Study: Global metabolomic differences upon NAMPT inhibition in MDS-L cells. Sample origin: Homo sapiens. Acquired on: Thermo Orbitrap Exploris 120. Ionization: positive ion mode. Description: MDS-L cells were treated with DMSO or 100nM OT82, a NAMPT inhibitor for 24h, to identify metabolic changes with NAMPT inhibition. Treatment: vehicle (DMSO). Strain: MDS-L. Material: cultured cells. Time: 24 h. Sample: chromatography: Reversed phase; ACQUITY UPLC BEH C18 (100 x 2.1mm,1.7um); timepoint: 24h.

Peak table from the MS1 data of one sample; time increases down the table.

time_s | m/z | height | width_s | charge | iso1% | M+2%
70 | 331.916 | 4.3e4 | 18 | - | - | -
70 | 278.410 | 3.1e4 | 5 | - | - | -
70 | 186.981 | 2.1e5 | 55 | - | - | -
70 | 231.916 | 1.5e5 | 18 | - | - | -
70 | 109.522 | 1.4e5 | 14 | - | - | -
70 | 110.520 | 1.2e5 | 10 | - | - | -
70 | 119.029 | 9.7e4 | 6 | - | - | -
70 | 114.964 | 8.7e4 | 29 | - | - | -
70 | 112.519 | 8.0e4 | 4 | - | - | -
70 | 270.887 | 7.6e4 | 11 | - | - | -
70 | 92.522 | 5.5e4 | 7 | - | - | -
70 | 69.994 | 5.0e4 | 11 | - | - | -
70 | 89.011 | 4.8e4 | 8 | - | - | -
70 | 77.001 | 4.6e4 | 6 | - | - | -
70 | 125.536 | 4.2e4 | 12 | - | - | -
70 | 158.972 | 3.7e4 | 23 | - | - | -
70 | 284.834 | 3.6e4 | 8 | - | - | -
70 | 280.900 | 3.6e4 | 10 | - | - | -
70 | 162.949 | 3.6e4 | 4 | - | - | -
70 | 149.988 | 3.5e4 | 24 | - | - | -
70 | 318.908 | 3.3e4 | 16 | - | - | -
70 | 173.985 | 3.0e4 | 48 | - | - | -
70 | 223.988 | 4.4e5 | 52 | - | - | -
70 | 195.993 | 2.0e5 | 48 | - | - | -
70 | 180.990 | 1.7e5 | 35 | - | - | -
70 | 139.963 | 1.7e5 | 43 | - | - | -
70 | 107.020 | 1.4e5 | 26 | - | - | -
70 | 467.801 | 1.3e5 | 14 | 1 | 22 | -
70 | 273.892 | 9.6e4 | 11 | - | - | -
70 | 203.931 | 9.0e4 | 3 | - | - | -
70 | 299.889 | 8.8e4 | 8 | - | - | -
70 | 221.941 | 7.6e4 | 3 | - | - | -
70 | 181.988 | 7.5e4 | 13 | - | - | -
70 | 185.965 | 7.5e4 | 5 | - | - | -
70 | 213.960 | 6.4e4 | 5 | - | - | -
70 | 224.988 | 5.5e4 | 17 | - | - | -
70 | 184.485 | 5.0e4 | 9 | - | - | -
70 | 113.029 | 4.9e4 | 8 | - | - | -
70 | 78.500 | 3.9e4 | 5 | - | - | -
70 | 285.400 | 3.7e4 | 1 | - | - | -
70 | 249.939 | 3.4e4 | 4 | - | - | -
70 | 89.008 | 2.7e5 | 22 | - | - | -
70 | 140.996 | 1.1e5 | 49 | - | - | -
70 | 276.897 | 1.1e5 | 39 | - | - | -
70 | 205.928 | 5.4e4 | 6 | - | - | -
70 | 144.938 | 4.9e4 | 6 | - | - | -
70 | 146.980 | 4.5e4 | 18 | - | - | -
70 | 308.858 | 4.1e4 | 13 | - | - | -
70 | 289.905 | 3.3e4 | 12 | - | - | -
70 | 160.970 | 3.0e4 | 36 | - | - | -
70 | 305.899 | 2.9e4 | 18 | - | - | -
71 | 68.993 | 4.6e5 | 3 | - | - | -
71 | 200.972 | 3.5e5 | 50 | - | - | -
71 | 100.014 | 2.8e5 | 30 | - | - | -
71 | 119.528 | 1.7e5 | 29 | - | - | -
71 | 78.999 | 1.1e5 | 22 | - | - | -
71 | 287.889 | 1.0e5 | 31 | - | - | -
71 | 317.900 | 8.9e4 | 15 | - | - | -
71 | 200.000 | 7.9e4 | 38 | - | - | -
71 | 178.991 | 7.9e4 | 52 | - | - | -
71 | 172.006 | 7.3e4 | 26 | - | - | -
71 | 116.524 | 6.7e4 | 8 | - | - | -
71 | 231.970 | 5.6e4 | 4 | - | - | -
71 | 142.991 | 3.8e4 | 27 | - | - | -
71 | 244.957 | 3.5e4 | 4 | - | - | -
71 | 119.014 | 3.0e4 | 4 | - | - | -
71 | 99.013 | 4.7e5 | 26 | - | - | -
71 | 90.007 | 2.0e5 | 30 | - | - | -
71 | 304.892 | 9.2e4 | 35 | - | - | -
71 | 140.962 | 8.3e4 | 20 | - | - | -
71 | 71.029 | 7.8e4 | 8 | - | - | -
71 | 120.024 | 6.5e4 | 45 | - | - | -
71 | 318.887 | 5.1e4 | 9 | - | - | -
71 | 111.530 | 3.6e4 | 11 | - | - | -
71 | 154.086 | 3.6e4 | 12 | - | - | -
71 | 122.019 | 2.9e4 | 48 | - | - | -
71 | 239.952 | 2.9e4 | 5 | - | - | -
71 | 154.475 | 5.5e4 | 7 | - | - | -
71 | 125.964 | 5.2e4 | 15 | - | - | -
71 | 102.553 | 4.7e4 | 4 | - | - | -
71 | 143.070 | 3.3e4 | 5 | - | - | -
72 | 143.040 | 1.1e5 | 43 | - | - | -
72 | 111.044 | 4.1e4 | 24 | - | - | -
72 | 190.967 | 3.1e4 | 11 | - | - | -
72 | 108.518 | 1.6e5 | 52 | - | - | -
72 | 73.532 | 1.5e5 | 30 | - | - | -
72 | 181.996 | 4.2e4 | 1 | - | - | -
72 | 96.045 | 2.9e4 | 3 | - | - | -
72 | 183.988 | 1.4e5 | 28 | - | - | -
72 | 131.904 | 1.2e5 | 55 | - | - | -
72 | 167.013 | 1.1e5 | 58 | - | - | -
72 | 235.960 | 4.0e4 | 28 | - | - | -
72 | 101.012 | 1.0e5 | 5 | - | - | -
72 | 273.097 | 7.4e4 | 65 | - | - | -
72 | 97.969 | 4.6e4 | 7 | - | - | -
72 | 294.884 | 3.1e4 | 4 | - | - | -
72 | 128.971 | 3.1e4 | 41 | - | - | -
72 | 490.817 | 3.0e4 | 12 | - | - | -
72 | 261.891 | 3.0e4 | 2 | - | - | -
72 | 217.034 | 3.0e4 | 54 | - | - | -
73 | 100.112 | 3.7e4 | 29 | - | - | -
73 | 115.964 | 2.9e5 | 4 | - | - | -
73 | 104.542 | 6.4e4 | 48 | - | - | -
73 | 456.168 | 4.3e4 | 17 | - | - | -
73 | 85.065 | 4.2e4 | 12 | - | - | -
73 | 185.989 | 3.7e4 | 47 | - | - | -
73 | 83.536 | 1.0e5 | 23 | - | - | -
73 | 83.038 | 8.8e4 | 43 | - | - | -
73 | 177.477 | 5.6e4 | 7 | - | - | -
73 | 91.009 | 5.1e4 | 13 | - | - | -
73 | 172.996 | 3.0e4 | 3 | - | - | -
73 | 134.973 | 2.9e4 | 37 | - | - | -
73 | 296.860 | 2.9e4 | 6 | - | - | -
73 | 238.431 | 7.9e4 | 10 | - | - | -
73 | 105.016 | 5.3e4 | 26 | - | - | -
73 | 83.086 | 4.9e4 | 29 | - | - | -
73 | 170.488 | 4.5e4 | 15 | - | - | -
74 | 345.894 | 7.5e4 | 25 | - | - | -
74 | 167.055 | 3.7e4 | 36 | - | - | -
74 | 109.524 | 3.4e4 | 22 | - | - | -
74 | 131.534 | 3.2e4 | 5 | - | - | -
74 | 138.980 | 3.0e4 | 11 | - | - | -
74 | 170.096 | 1.8e5 | 67 | - | - | -
74 | 148.019 | 5.4e4 | 45 | - | - | -
74 | 117.530 | 5.5e4 | 7 | - | - | -
74 | 87.506 | 5.0e4 | 2 | - | - | -
74 | 179.493 | 3.4e4 | 2 | - | - | -
74 | 95.044 | 3.1e4 | 14 | - | - | -
75 | 99.531 | 2.6e5 | 52 | - | - | -
75 | 167.999 | 1.2e5 | 42 | - | - | -
75 | 158.081 | 6.3e4 | 65 | - | - | -
75 | 362.226 | 4.2e4 | 52 | - | - | -
75 | 122.068 | 3.8e4 | 50 | - | - | -
75 | 96.961 | 7.0e4 | 18 | - | - | -
75 | 259.154 | 4.1e4 | 43 | - | - | -
75 | 291.378 | 3.5e4 | 3 | - | - | -
75 | 176.952 | 3.4e4 | 11 | - | - | -
75 | 113.035 | 3.0e4 | 18 | - | - | -
75 | 265.886 | 2.9e4 | 3 | - | - | -
75 | 120.027 | 2.8e4 | 2 | - | - | -
75 | 259.894 | 5.9e4 | 28 | - | - | -
75 | 163.965 | 5.3e4 | 33 | - | - | -
75 | 117.982 | 5.3e4 | 4 | - | - | -
75 | 230.918 | 5.0e4 | 6 | - | - | -
75 | 135.907 | 4.4e4 | 38 | - | - | -
75 | 78.500 | 3.1e4 | 4 | - | - | -
75 | 176.954 | 3.1e4 | 3 | - | - | -
76 | 121.065 | 3.7e5 | 59 | - | - | -
76 | 143.959 | 9.1e4 | 3 | - | - | -
76 | 201.973 | 5.0e4 | 4 | - | - | -
76 | 181.996 | 3.2e4 | 5 | - | - | -
76 | 115.964 | 2.6e5 | 1 | - | - | -
76 | 102.509 | 5.9e4 | 35 | - | - | -
76 | 78.500 | 3.3e4 | 5 | - | - | -
76 | 188.979 | 3.4e4 | 33 | - | - | -
76 | 111.530 | 3.3e4 | 11 | - | - | -
76 | 88.503 | 3.0e4 | 4 | - | - | -
76 | 120.526 | 7.0e4 | 21 | - | - | -
77 | 101.012 | 8.7e4 | 7 | - | - | -
77 | 269.138 | 8.5e4 | 65 | - | - | -
77 | 87.506 | 3.8e4 | 2 | - | - | -
77 | 68.993 | 3.6e5 | 7 | - | - | -
77 | 115.964 | 2.4e5 | 2 | - | - | -
77 | 84.081 | 8.9e4 | 42 | - | - | -
77 | 155.974 | 5.4e4 | 35 | - | - | -
77 | 249.939 | 3.1e4 | 5 | - | - | -
77 | 405.239 | 9.6e4 | 65 | - | - | -
77 | 98.016 | 7.0e4 | 14 | - | - | -
77 | 132.004 | 4.3e4 | 47 | - | - | -
77 | 95.044 | 4.1e4 | 24 | - | - | -
77 | 112.039 | 3.8e4 | 9 | - | - | -
77 | 157.086 | 2.9e4 | 7 | - | - | -
77 | 297.082 | 1.4e5 | 48 | - | - | -
77 | 112.520 | 7.9e4 | 4 | - | - | -
77 | 98.060 | 3.2e4 | 13 | - | - | -
78 | 344.215 | 8.2e4 | 65 | - | - | -
78 | 85.029 | 3.4e4 | 25 | - | - | -
78 | 145.954 | 4.7e4 | 24 | - | - | -
78 | 160.097 | 3.0e4 | 18 | - | - | -
79 | 241.884 | 4.7e4 | 36 | - | - | -
79 | 163.060 | 3.8e4 | 15 | - | - | -
79 | 119.029 | 8.3e4 | 1 | - | - | -
79 | 79.997 | 4.1e4 | 4 | - | - | -
79 | 133.050 | 3.8e4 | 48 | - | - | -
79 | 115.964 | 2.5e5 | 5 | - | - | -
79 | 101.096 | 1.7e5 | 49 | - | - | -
79 | 445.120 | 6.3e4 | 59 | - | - | -
79 | 120.027 | 3.1e4 | 9 | - | - | -
79 | 89.011 | 3.1e4 | 16 | - | - | -
80 | 129.055 | 6.1e4 | 46 | - | - | -
80 | 87.081 | 2.8e5 | 47 | - | - | -
80 | 142.959 | 7.1e4 | 31 | - | - | -
80 | 94.546 | 3.4e4 | 15 | - | - | -
80 | 261.891 | 3.1e4 | 4 | - | - | -
80 | 138.480 | 2.9e4 | 3 | - | - | -
81 | 102.553 | 4.2e4 | 8 | - | - | -
81 | 130.905 | 9.6e4 | 53 | - | - | -
81 | 69.070 | 5.5e4 | 4 | - | - | -
81 | 99.034 | 4.3e4 | 3 | - | - | -
81 | 119.029 | 6.0e4 | 1 | - | - | -
